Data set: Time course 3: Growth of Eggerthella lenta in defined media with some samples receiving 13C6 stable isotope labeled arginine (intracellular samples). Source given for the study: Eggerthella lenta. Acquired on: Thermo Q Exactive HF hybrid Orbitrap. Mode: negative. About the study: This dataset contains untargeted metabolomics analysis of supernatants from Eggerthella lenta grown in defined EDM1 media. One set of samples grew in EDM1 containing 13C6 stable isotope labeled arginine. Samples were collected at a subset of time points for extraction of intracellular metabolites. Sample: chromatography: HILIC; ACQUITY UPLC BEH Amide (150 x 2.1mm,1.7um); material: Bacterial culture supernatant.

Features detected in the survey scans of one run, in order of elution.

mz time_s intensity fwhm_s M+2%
115.924 405 1.5e5 3 -
100.915 406 1.3e5 8 -
116.035 406 7.8e5 13 -
99.926 406 4.9e5 7 -
130.051 407 1.8e5 22 -
165.894 407 1.5e5 25 -
216.854 408 3.2e5 40 -
294.831 408 1.4e5 44 -
100.952 408 1.4e5 5 -
199.851 408 1.2e5 43 -
312.837 408 1.0e5 11 -
132.900 408 8.9e4 23 -
134.895 408 1.6e6 9 -
115.921 409 9.8e6 9 -
144.923 409 7.3e6 29 -
116.929 409 2.9e6 11 -
91.004 409 2.7e6 6 -
116.921 409 1.1e6 9 -
200.859 409 5.5e5 16 -
136.892 409 5.2e5 29 -
98.939 409 4.6e5 11 -
112.986 409 4.4e5 3 -
153.869 409 3.1e5 12 -
234.820 409 2.1e5 15 -
244.849 409 2.0e5 15 -
155.866 409 1.9e5 21 -
201.859 409 1.2e5 14 -
100.916 410 1.4e5 4 -
378.204 410 9.7e4 4 -
115.898 412 1.8e5 5 -
100.915 412 1.5e5 5 -
144.891 412 1.1e5 13 -
115.916 412 8.5e4 18 -
101.934 413 9.1e5 13 -
119.908 413 1.9e5 13 -
135.895 413 1.7e5 25 -
129.936 413 1.7e5 43 -
153.869 413 3.0e5 8 -
119.908 418 1.7e5 11 -
213.880 418 4.0e5 34 -
130.051 418 1.7e5 11 -
116.035 419 7.2e5 15 -
215.877 419 1.5e5 35 -
115.944 419 1.5e5 7 -
100.953 419 1.1e5 12 -
144.956 419 8.7e4 10 -
91.004 420 2.3e6 4 -
61.988 420 8.0e5 6 -
112.986 420 5.0e5 6 -
99.926 420 4.5e5 7 -
177.903 420 2.2e5 57 -
275.880 420 8.5e4 29 -
91.004 423 2.4e6 26 -
61.988 423 8.8e5 5 -
102.020 423 2.1e5 23 -
144.892 423 9.7e4 18 -
112.986 423 4.6e5 7 -
116.929 424 2.8e6 8 -
99.926 424 4.4e5 4 -
223.909 424 1.9e5 54 -
192.929 424 1.3e5 53 -
100.952 424 1.1e5 4 -
115.943 425 1.6e5 4 -
100.915 425 1.1e5 6 -
99.926 428 4.0e5 3 -
100.916 429 1.5e5 10 -
99.926 430 4.9e5 7 -
130.051 430 1.5e5 7 -
61.988 430 7.5e5 5 -
115.943 430 1.7e5 4 -
100.914 430 9.2e4 2 -
115.924 432 1.9e5 8 -
144.928 432 1.3e5 6 -
144.892 432 1.1e5 10 -
161.914 433 1.6e5 52 -
100.953 433 1.6e5 11 -
112.986 435 6.2e5 11 -
98.939 435 4.7e5 6 -
115.944 435 1.8e5 14 -
100.934 436 8.6e6 32 -
102.932 436 2.6e5 36 -
115.897 436 1.5e5 4 -
144.890 436 9.9e4 11 -
145.924 438 9.3e5 53 -
142.929 438 3.9e5 35 -
335.891 438 1.8e5 57 -
115.926 438 9.2e4 59 -
144.923 439 8.0e6 16 3
61.988 439 7.6e5 13 -
117.925 439 9.4e4 55 -
101.934 439 9.6e5 34 -
102.932 439 2.0e5 3 -
118.924 439 1.6e5 53 -
115.898 440 1.8e5 6 -
100.916 440 1.6e5 6 -
116.921 441 1.3e6 15 -
98.939 441 4.9e5 7 -
115.944 441 1.9e5 6 -
100.935 441 1.4e5 9 -
128.035 442 1.4e6 71 -
102.020 442 2.2e5 21 -
118.927 442 1.1e5 55 -
146.927 442 9.4e4 36 -
116.929 442 3.7e6 17 -
113.926 442 6.1e5 58 -
117.929 442 4.2e5 55 -
100.952 442 1.4e5 11 -
115.921 443 1.1e7 50 -
117.919 443 3.3e5 61 -
144.954 443 1.1e5 5 -
144.892 444 1.2e5 14 -
112.986 444 8.5e5 10 -
194.906 444 7.9e5 55 -
114.934 444 2.0e5 55 11
312.836 444 1.8e5 23 -
100.915 444 1.3e5 4 -
239.903 444 1.1e5 42 -
100.953 447 1.2e5 13 -
144.955 447 1.0e5 9 -
115.944 447 1.5e5 15 -
116.929 450 3.4e6 9 -
117.019 450 2.1e6 61 -
134.895 450 1.1e6 7 -
273.891 450 1.5e5 40 -
285.909 450 1.4e5 36 -
61.988 451 8.8e5 8 -
100.952 452 1.1e5 7 -
195.906 453 1.2e5 42 -
118.023 454 9.5e4 48 -
61.988 454 9.5e5 4 -
112.986 459 2.4e6 6 -
129.976 459 1.9e5 6 -
115.943 460 1.2e5 6 -
248.961 462 4.9e5 8 2
316.948 462 4.4e5 7 2
384.936 462 2.9e5 6 -
452.923 462 2.1e5 6 -
520.911 462 1.2e5 5 -
115.897 462 1.1e5 9 -
112.986 463 3.2e6 6 1
116.035 463 8.3e5 129 -
180.973 463 2.5e5 9 -
394.891 463 2.3e5 7 24
130.051 463 1.8e5 9 -
98.025 463 1.1e5 150 -
588.899 463 8.4e4 5 -
129.976 464 3.1e5 4 -
326.904 464 1.4e5 19 30
174.926 464 1.2e5 30 -
91.004 464 2.8e6 7 -
173.926 464 1.1e6 34 2
61.988 464 5.2e5 4 -
89.025 465 2.0e5 33 25
118.051 468 1.4e5 14 -
163.897 468 1.3e5 71 -
258.916 468 1.0e5 90 -
91.004 469 2.8e6 6 -
116.929 469 1.9e6 31 -
61.988 469 8.9e5 4 -
146.939 469 2.4e5 25 -
129.976 469 2.0e5 10 -
89.025 469 1.9e5 15 -
177.903 469 1.1e5 61 -
99.926 469 3.5e5 22 -
61.988 470 7.9e5 2 -
101.934 472 3.3e5 9 -
134.895 473 4.5e5 16 -
136.892 473 1.4e5 48 -
129.936 473 1.3e5 23 -
115.944 474 8.4e4 12 -
118.051 476 1.4e5 6 -
101.934 479 2.6e5 12 -
116.921 480 5.4e5 15 -
144.924 480 2.7e6 18 -
61.988 480 8.9e5 14 -
101.934 480 2.5e5 6 -
134.895 483 4.3e5 34 -
99.926 483 3.0e5 10 -
130.051 483 1.4e5 9 -
61.988 485 8.5e5 3 -
98.939 485 1.2e5 22 -
129.976 486 2.0e5 11 -
132.868 486 2.0e5 29 -
130.051 486 1.4e5 11 -
118.051 486 1.3e5 4 -
111.020 486 1.2e5 37 -
91.004 487 2.8e6 10 -
112.986 487 1.0e6 7 -
116.921 487 3.8e5 3 -
89.025 487 1.6e5 7 30
61.988 488 9.6e5 10 -
146.939 488 2.2e5 72 -
113.926 488 1.7e5 3 -
112.986 491 1.0e6 6 -
113.926 492 1.5e5 22 -
101.934 494 1.3e5 4 -
129.976 495 2.1e5 10 -
91.004 497 2.5e6 3 -
89.025 497 1.5e5 9 4
61.988 498 1.0e6 4 -
116.929 499 1.5e6 133 -
112.986 499 1.1e6 21 -
129.976 499 2.2e5 7 -
118.051 499 1.5e5 18 -
91.004 500 2.8e6 6 -
61.988 500 1.0e6 6 -
130.051 500 1.4e5 11 -
61.988 505 1.0e6 5 -
89.025 505 1.6e5 6 -
61.988 506 1.0e6 5 -
129.976 508 2.4e5 8 -
130.051 509 1.4e5 5 -
102.020 510 1.4e5 38 -
61.988 510 1.1e6 3 -
91.004 511 2.7e6 12 -
118.051 511 1.5e5 14 -
116.072 511 1.0e5 52 -
134.865 512 1.8e5 96 -
129.976 513 2.3e5 13 -
231.932 515 1.5e6 50 -
187.942 515 2.6e5 47 -
213.880 515 1.9e5 93 -
232.932 515 1.5e5 47 -
169.834 515 9.3e4 87 -
343.995 516 3.5e5 5 -
112.986 519 1.0e6 8 -
96.970 519 1.2e5 42 -
113.926 519 1.1e5 20 -
91.004 521 2.5e6 5 -
118.051 522 1.6e5 8 -
91.004 523 2.8e6 8 -
61.988 523 1.1e6 7 -
130.051 523 1.3e5 15 -
96.970 523 1.3e5 5 -
61.988 524 8.5e5 5 -
146.966 527 1.9e6 91 -
116.921 527 2.5e5 49 -
129.976 527 2.2e5 9 -
130.051 527 1.4e5 7 -
96.970 527 1.3e5 3 -
116.072 527 9.8e4 23 -
101.934 527 9.2e4 53 -
98.025 527 8.5e4 33 -
112.986 528 1.1e6 62 -
89.025 528 1.8e5 14 -
118.051 529 1.5e5 5 -
96.970 533 1.5e5 8 -
129.976 535 2.2e5 29 -
61.988 536 1.0e6 15 -
91.004 537 2.7e6 11 -
130.051 537 1.2e5 8 -
130.087 541 2.1e5 104 -
89.025 541 1.7e5 6 -
116.072 541 9.7e4 5 -
89.025 544 1.7e5 8 -
118.051 544 1.5e5 13 -
130.051 544 1.5e5 4 -
96.970 545 2.0e5 8 -
91.004 545 2.6e6 5 -
113.926 545 1.1e5 19 -
116.072 545 9.8e4 3 -
116.072 549 9.1e4 5 -
89.025 553 1.4e5 5 -
130.051 555 1.3e5 14 -
61.988 557 1.1e6 6 -
89.025 557 1.6e5 3 -
116.072 558 9.2e4 15 -
91.004 562 2.4e6 3 -
61.988 562 1.2e6 7 -
89.025 562 1.7e5 8 -
194.947 564 8.9e4 20 -
78.959 566 8.6e4 22 -
61.988 567 1.2e6 4 -
96.970 567 8.0e5 40 -
130.051 567 1.6e5 7 -
196.895 567 1.4e5 21 -
216.929 567 1.1e5 20 -
164.957 567 2.0e5 28 -
118.051 567 1.4e5 19 -
181.947 567 9.7e4 27 -
116.921 568 1.9e5 5 -
116.072 570 9.3e4 12 -
91.004 573 2.6e6 15 -
111.020 574 1.3e5 17 -
98.025 574 8.5e4 34 -
118.051 575 1.4e5 6 -
102.020 575 1.2e5 37 -
113.926 575 9.8e4 20 -
61.988 578 6.2e5 6 -
192.929 581 2.4e5 12 39
146.924 581 1.3e5 11 -
91.004 582 2.4e6 6 -
118.051 582 1.3e5 6 -
102.020 582 1.1e5 10 -
146.939 584 1.6e5 35 -
91.004 588 2.3e6 3 -
111.020 588 1.3e5 12 -
61.988 590 8.2e5 5 -
91.004 591 2.4e6 4 -
96.960 591 8.4e4 5 -
115.921 592 1.9e6 6 -
144.924 592 9.3e5 6 -
112.986 593 7.3e5 19 -
89.025 593 2.0e5 18 -
130.051 593 1.5e5 13 -
111.020 593 1.5e5 7 -
118.051 593 1.4e5 3 -
113.926 593 1.0e5 18 -
96.960 597 1.1e6 6 -
118.051 597 1.3e5 4 -
102.020 597 1.2e5 27 -
216.910 597 1.1e5 4 -
181.938 597 8.5e4 6 -
144.924 598 9.0e5 32 -
243.900 598 1.2e5 20 -
91.004 600 2.5e6 11 -
130.051 600 1.5e5 13 -
118.051 600 1.2e5 5 -
113.926 607 9.8e4 17 -
91.004 611 2.6e6 8 -
115.921 611 1.6e6 25 -
61.988 611 8.3e5 12 -
158.979 611 2.0e5 34 -
96.960 611 1.7e5 6 -
118.051 611 1.2e5 12 -
111.020 612 1.3e5 16 -
113.926 615 8.7e4 5 -
96.960 617 1.3e5 3 -
61.988 618 7.4e5 4 -
112.986 618 7.2e5 38 -
130.051 618 1.6e5 9 -
111.020 622 1.4e5 9 -
130.051 623 1.5e5 16 -
129.976 623 1.3e5 30 -
102.020 623 1.2e5 68 -
163.897 623 8.4e4 49 -
91.004 624 2.7e6 17 -
99.926 624 1.6e5 36 -
118.051 624 1.3e5 11 -
173.926 631 5.9e5 66 2
174.956 633 1.7e6 39 1
304.914 633 8.9e4 24 -
61.988 633 6.0e5 7 -
242.944 634 1.0e5 41 -
91.004 636 2.5e6 4 -
130.051 638 1.5e5 4 -
146.939 642 2.9e5 35 -
99.926 645 1.0e5 11 -
61.988 646 6.3e5 9 -
100.934 646 1.9e5 20 -
130.051 646 1.5e5 10 -
111.020 646 1.5e5 6 -
118.051 646 1.3e5 16 -
129.976 646 1.1e5 84 -
132.868 648 2.9e5 34 -
116.072 648 1.1e5 47 -
91.004 659 2.7e6 11 -
61.988 659 6.5e5 3 -
130.051 659 1.6e5 14 -
111.020 659 1.5e5 12 -
118.051 659 1.4e5 3 -
98.025 659 8.4e4 55 -
61.988 663 7.2e5 7 -
112.986 663 6.6e5 30 -
118.051 663 1.2e5 8 -
129.056 665 1.0e5 133 -
61.988 668 6.8e5 4 -
130.051 669 1.4e5 3 -
130.051 671 1.4e5 4 -
118.051 671 1.2e5 7 -
91.004 676 2.4e6 5 -
61.988 676 7.4e5 6 -
61.988 678 7.7e5 6 -
118.051 679 1.3e5 11 -
130.051 681 1.6e5 10 -
91.004 685 2.6e6 6 -
111.020 685 1.7e5 11 -
130.051 685 1.7e5 4 -
102.020 685 1.1e5 8 -
111.020 689 1.5e5 11 -
129.056 689 1.2e5 12 -
91.004 690 2.6e6 6 -
61.988 691 7.5e5 13 -
132.868 691 5.9e5 36 -
102.020 692 1.1e5 10 -
118.051 694 1.2e5 25 -
91.004 697 2.4e6 6 -
129.056 698 1.2e5 7 -
61.988 704 8.2e5 10 -
178.978 704 5.2e5 33 2
206.973 704 5.1e5 34 -
130.051 704 1.6e5 24 -
129.056 704 1.3e5 10 -
102.020 704 9.5e4 7 -
91.004 706 2.0e6 6 -
91.004 710 2.7e6 10 -
61.988 710 9.4e5 6 -
61.988 711 7.5e5 6 -
129.056 712 1.3e5 5 -
129.056 716 1.2e5 6 -
112.986 717 7.3e5 36 -
